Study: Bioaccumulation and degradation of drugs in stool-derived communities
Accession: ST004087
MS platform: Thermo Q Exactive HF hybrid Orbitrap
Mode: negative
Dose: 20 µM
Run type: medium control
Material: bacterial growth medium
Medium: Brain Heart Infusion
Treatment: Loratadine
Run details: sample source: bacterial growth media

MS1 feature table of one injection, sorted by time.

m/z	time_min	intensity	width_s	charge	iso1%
262.093	2.57	3.8e5	2	-	-
114.055	2.57	3.8e5	4	-	-
242.078	2.57	3.6e5	3	-	-
327.131	2.57	3.2e5	3	-	-
393.188	2.57	3.0e5	4	-	-
245.134	2.57	2.0e5	2	-	-
210.957	2.57	1.5e5	2	-	-
278.981	2.58	1.3e6	2	-	-
385.209	2.58	1.3e6	2	-	-
217.030	2.58	1.1e6	2	-	-
216.051	2.58	1.1e6	1	-	-
193.071	2.58	9.8e5	2	-	-
144.029	2.58	9.7e5	2	-	-
346.162	2.58	9.1e5	1	-	-
132.029	2.58	8.3e5	3	-	-
332.183	2.58	8.1e5	3	-	-
371.266	2.58	6.3e5	2	-	-
176.056	2.58	5.5e5	2	-	-
431.167	2.58	5.3e5	2	-	-
204.051	2.58	5.2e5	5	-	-
117.928	2.58	4.6e5	2	-	-
126.019	2.58	3.9e5	2	-	-
284.045	2.58	3.1e5	2	-	-
167.020	2.58	2.7e5	2	-	-
341.183	2.58	2.7e5	4	-	-
328.115	2.59	1.3e6	2	-	-
115.003	2.59	1.2e6	2	-	-
175.024	2.59	1.2e6	2	-	-
293.115	2.59	1.1e6	2	-	-
354.131	2.59	6.9e5	2	-	-
280.989	2.59	5.2e5	2	-	-
470.189	2.59	4.7e5	2	-	-
121.029	2.59	4.1e5	19	-	-
61.987	2.59	3.7e5	2	-	-
357.214	2.59	2.6e5	2	-	-
439.221	2.59	2.6e5	2	-	-
352.151	2.59	2.4e5	5	-	-
278.115	2.59	1.9e5	3	-	-
401.204	2.59	1.8e5	2	-	-
89.008	2.59	1.8e5	3	-	-
